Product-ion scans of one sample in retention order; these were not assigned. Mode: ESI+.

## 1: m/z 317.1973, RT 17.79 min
w (≤ 4 %): m/z 161.096 208.103 232.104 315.195
m (4–15 %): m/z 81.071 189.090 207.103 231.100
s (15–50 %): m/z 67.054 110.104
vs (> 50 %): m/z 109.101

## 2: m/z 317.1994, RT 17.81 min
w (≤ 4 %): m/z 69.071 190.095 208.107 232.107 245.119
m (4–15 %): m/z 68.057 81.070 161.095 189.091 231.098
s (15–50 %): m/z 67.054 110.105 207.104
vs (> 50 %): m/z 109.101

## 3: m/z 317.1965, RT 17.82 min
w (≤ 4 %): m/z 173.095 232.106 315.203
m (4–15 %): m/z 81.068 161.096 189.091 208.107 231.105
s (15–50 %): m/z 67.054 110.104 207.102
vs (> 50 %): m/z 109.102

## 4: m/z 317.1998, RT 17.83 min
w (≤ 4 %): m/z 68.057 69.070 107.086 159.078 190.094 191.105 208.105 232.110 245.111 315.204
m (4–15 %): m/z 81.070 161.094 189.092 207.102 231.100
s (15–50 %): m/z 67.055 110.106
vs (> 50 %): m/z 109.101

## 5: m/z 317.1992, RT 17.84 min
w (≤ 4 %): m/z 69.068 95.087 107.088 143.085 159.079 161.106 190.097 191.065 203.105 208.105 215.113 245.113 315.196
m (4–15 %): m/z 81.069 189.092 207.100 231.103 232.106
s (15–50 %): m/z 67.054 110.105
vs (> 50 %): m/z 109.101

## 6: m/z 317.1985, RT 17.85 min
w (≤ 4 %): m/z 68.056 107.085 187.079 208.108 245.118 315.198
m (4–15 %): m/z 67.054 69.069 81.071 161.094 173.096 189.093 231.100 232.112
s (15–50 %): m/z 110.104 207.103
vs (> 50 %): m/z 109.102

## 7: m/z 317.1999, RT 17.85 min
w (≤ 4 %): m/z 69.070 82.073 95.087 107.084 153.057 162.095 171.078 173.095 174.065 185.096 187.135 190.095 191.106 208.107 232.107 233.108 315.202
m (4–15 %): m/z 81.070 161.096 189.091 231.101 245.116
s (15–50 %): m/z 67.053 110.104 207.102
vs (> 50 %): m/z 109.102

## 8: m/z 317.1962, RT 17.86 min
w (≤ 4 %): m/z 95.085 161.097 171.084 187.111 205.108 208.113 217.082 219.098 245.121 299.190 315.197
m (4–15 %): m/z 69.068 81.070 189.091 231.100 232.103
s (15–50 %): m/z 67.054 110.105 207.102
vs (> 50 %): m/z 109.101

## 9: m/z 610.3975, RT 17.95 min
m (4–15 %): m/z 81.082 147.081 161.109 173.094 197.087 213.129 228.147 240.150 275.163 292.195 321.234
s (15–50 %): m/z 227.145 229.155 239.141 258.157
vs (> 50 %): m/z 257.155

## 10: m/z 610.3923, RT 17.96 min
w (≤ 4 %): m/z 160.129 172.076 197.127 224.119
m (4–15 %): m/z 159.081 228.149 228.176 230.166 240.142 275.162 292.186
s (15–50 %): m/z 227.142 229.155 239.139 258.161
vs (> 50 %): m/z 257.153

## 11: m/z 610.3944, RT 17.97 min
m (4–15 %): m/z 85.063 99.094 159.080 199.131 228.150 230.160 240.149 257.295 258.151 258.212 292.191
s (15–50 %): m/z 227.145 229.155 239.146
vs (> 50 %): m/z 257.153

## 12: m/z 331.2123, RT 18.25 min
m (4–15 %): m/z 69.067 85.099 91.056 93.072 95.086 97.103 107.083 107.114 109.100 137.134 147.038 147.076 148.095 149.094 159.084 163.150 173.099 174.097 176.113 188.112 190.129 199.105 213.160 216.152 243.186 258.123 281.188 300.199
s (15–50 %): m/z 121.065 136.081 161.097 175.110 201.128
vs (> 50 %): m/z 135.079 189.129

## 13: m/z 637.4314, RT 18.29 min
m (4–15 %): m/z 109.101 123.117 127.110 171.090 174.127 175.112 175.200 187.114 187.148 189.088 201.136 213.146 214.119 215.136 227.156 243.173 244.168 245.157 265.199 271.209 283.354 284.286 285.217 299.200 303.214 320.232 331.220 527.340
s (15–50 %): m/z 159.079 161.096 173.098 284.209 302.221 319.223
vs (> 50 %): m/z 283.207 301.215

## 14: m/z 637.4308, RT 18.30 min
w (≤ 4 %): m/z 95.088 127.163 203.150 228.151
m (4–15 %): m/z 109.100 147.081 159.083 162.098 162.143 171.082 173.092 175.111 177.092 185.102 187.111 199.108 201.126 213.125 215.150 227.139 243.175 245.150 265.201 273.222 285.218 299.200 320.223 333.149 579.217
s (15–50 %): m/z 123.118 161.095 284.208 302.218 319.229
vs (> 50 %): m/z 283.209 301.216

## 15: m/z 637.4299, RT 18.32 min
w (≤ 4 %): m/z 119.913 123.115 161.152 189.089 213.148 299.196 303.215
m (4–15 %): m/z 109.100 171.077 173.095 175.113 176.114 177.100 185.094 187.110 199.115 201.127 215.143 227.144 228.141 229.150 241.159 245.157 273.220 285.209 299.230 320.229 579.248
s (15–50 %): m/z 127.111 159.083 161.096 284.208 302.217 319.224
vs (> 50 %): m/z 283.203 301.215

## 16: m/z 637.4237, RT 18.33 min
w (≤ 4 %): m/z 121.062 229.153 265.197 273.224 285.211 579.202 595.229 621.233
m (4–15 %): m/z 109.100 123.117 127.109 147.080 159.081 171.085 175.112 177.094 185.107 187.111 189.131 199.110 201.132 203.145 213.133 215.141 227.141 241.191 245.155 320.229 580.224
s (15–50 %): m/z 161.094 173.095 284.207 302.225 319.227
vs (> 50 %): m/z 283.206 301.216

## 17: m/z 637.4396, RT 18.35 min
w (≤ 4 %): m/z 171.101
m (4–15 %): m/z 123.119 127.110 147.077 162.100 173.095 175.115 177.094 177.127 185.105 187.117 199.107 202.120 203.148 213.126 216.137 228.181 229.148 241.160 266.214 271.198 273.218 299.195 318.214 320.234 583.438 595.228 602.053
s (15–50 %): m/z 159.081 161.100 227.140 284.204 302.222 319.227
vs (> 50 %): m/z 283.208 301.217

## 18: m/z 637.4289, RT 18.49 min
m (4–15 %): m/z 109.100 123.114 127.109 147.078 159.078 171.085 173.094 175.114 176.115 177.088 185.097 187.110 199.108 200.169 201.121 213.142 227.145 241.161 257.171 281.190 289.204 299.215 300.877 303.223 317.224 320.223 601.452
s (15–50 %): m/z 161.097 284.216 302.222 319.229
vs (> 50 %): m/z 283.205 301.214

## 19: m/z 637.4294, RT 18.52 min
w (≤ 4 %): m/z 303.221 320.282 557.393
m (4–15 %): m/z 69.073 109.102 123.116 127.113 147.079 173.095 174.099 175.117 177.094 185.093 187.114 199.115 201.128 203.144 213.129 215.141 217.132 227.142 229.163 241.168 281.191 284.210 285.223 299.209 320.231 343.296 495.885
s (15–50 %): m/z 159.078 161.096 302.224 319.227
vs (> 50 %): m/z 283.209 301.216

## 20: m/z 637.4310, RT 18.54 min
m (4–15 %): m/z 81.068 109.103 123.119 125.144 146.086 161.129 162.102 169.104 171.075 173.104 175.110 185.093 187.113 199.108 201.122 203.142 213.128 228.161 229.156 269.190 273.251 285.209 288.194 320.229 320.276 331.216 583.401 602.416
s (15–50 %): m/z 159.079 161.095 227.149 284.205 302.226 319.223
vs (> 50 %): m/z 283.205 301.214

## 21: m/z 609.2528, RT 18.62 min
vs (> 50 %): m/z 257.150 283.220 550.415

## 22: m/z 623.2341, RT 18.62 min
m (4–15 %): m/z 547.226
s (15–50 %): m/z 545.218 546.241 573.216 606.237
vs (> 50 %): m/z 605.238

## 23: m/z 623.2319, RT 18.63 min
m (4–15 %): m/z 573.241
s (15–50 %): m/z 545.231 595.248 606.240
vs (> 50 %): m/z 605.248

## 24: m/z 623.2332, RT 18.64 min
m (4–15 %): m/z 473.194 515.302 545.230 546.298 563.227
s (15–50 %): m/z 573.216 605.369 607.308
vs (> 50 %): m/z 605.233 606.228

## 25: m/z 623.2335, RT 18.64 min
m (4–15 %): m/z 123.113 285.274 314.248 492.173 513.222 545.217 573.207 605.454
s (15–50 %): m/z 606.251 606.342
vs (> 50 %): m/z 605.239

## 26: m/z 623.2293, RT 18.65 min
m (4–15 %): m/z 241.192 303.194 545.207 545.291
vs (> 50 %): m/z 605.242 606.244

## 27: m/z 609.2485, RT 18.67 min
vs (> 50 %): m/z 178.095

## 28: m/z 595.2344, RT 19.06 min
s (15–50 %): m/z 85.069 258.162 259.192
vs (> 50 %): m/z 109.095 241.163

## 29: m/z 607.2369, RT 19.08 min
s (15–50 %): m/z 239.234
vs (> 50 %): m/z 299.195

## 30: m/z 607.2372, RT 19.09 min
vs (> 50 %): m/z 109.101 547.216

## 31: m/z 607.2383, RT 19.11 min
vs (> 50 %): m/z 179.113 257.220 275.239 303.215 303.250 542.955 547.220 547.282 548.387 573.315 579.275 580.294

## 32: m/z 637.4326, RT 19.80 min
w (≤ 4 %): m/z 272.214 566.481
m (4–15 %): m/z 109.101 121.058 127.113 147.082 162.105 163.098 171.079 173.096 185.100 187.111 199.106 214.131 215.152 225.133 229.163 243.142 271.211 282.191 282.247 300.203 304.237 313.223 317.204 583.411 601.418
s (15–50 %): m/z 159.078 161.095 175.109 213.127 281.190 286.225 303.230
vs (> 50 %): m/z 285.223 299.199

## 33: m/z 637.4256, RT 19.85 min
m (4–15 %): m/z 95.083 109.105 141.128 147.082 159.087 173.091 174.101 175.112 185.103 189.132 197.099 201.126 211.126 214.133 229.155 243.141 271.200 282.191 283.205 285.315 301.213 313.213 317.209 583.418 584.433 601.416
s (15–50 %): m/z 127.112 213.129 215.141 281.189 286.224 300.209 303.235
vs (> 50 %): m/z 161.095 285.222 299.201

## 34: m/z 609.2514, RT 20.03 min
vs (> 50 %): m/z 239.145 302.203 573.239 591.264

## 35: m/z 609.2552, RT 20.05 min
s (15–50 %): m/z 147.069 159.075 239.160 409.370 453.311 507.343 534.259 549.237 602.605 607.260
vs (> 50 %): m/z 559.220 591.265 592.250

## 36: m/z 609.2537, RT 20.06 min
s (15–50 %): m/z 211.113 240.250 313.251 459.188 531.296 543.291 560.301 592.418
vs (> 50 %): m/z 591.256

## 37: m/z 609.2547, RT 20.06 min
s (15–50 %): m/z 93.088 376.848 531.248 549.230 550.251 559.233 568.609 593.353 607.219 607.297
vs (> 50 %): m/z 591.253 592.259

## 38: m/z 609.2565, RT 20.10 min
m (4–15 %): m/z 243.147 532.223 549.254 578.272 607.268
s (15–50 %): m/z 531.232 550.257 551.329 559.235 577.266 592.280
vs (> 50 %): m/z 591.267

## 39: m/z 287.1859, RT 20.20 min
m (4–15 %): m/z 69.073 121.069 144.042 145.095 159.112 162.100 173.096 185.091 185.143 187.108 189.089 198.110 213.127 217.164
s (15–50 %): m/z 147.082 161.096 176.081
vs (> 50 %): m/z 175.074

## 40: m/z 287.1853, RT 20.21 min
m (4–15 %): m/z 107.048 109.097 121.063 135.080 148.071 148.102 161.090 161.127 162.103 176.111 185.091 187.104 189.084 199.104 211.113 213.132 255.060
s (15–50 %): m/z 69.069 159.080 161.057 176.076
vs (> 50 %): m/z 147.082 175.078

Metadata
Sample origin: Eremophila retropila
Mass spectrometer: micrOTOF-Q II
Study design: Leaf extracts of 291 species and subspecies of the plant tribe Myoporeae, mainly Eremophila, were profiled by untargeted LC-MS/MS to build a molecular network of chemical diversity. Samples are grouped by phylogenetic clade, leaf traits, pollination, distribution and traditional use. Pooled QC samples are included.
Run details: phylogenetic clade: h; setting: eremean; material: leaf extract
Data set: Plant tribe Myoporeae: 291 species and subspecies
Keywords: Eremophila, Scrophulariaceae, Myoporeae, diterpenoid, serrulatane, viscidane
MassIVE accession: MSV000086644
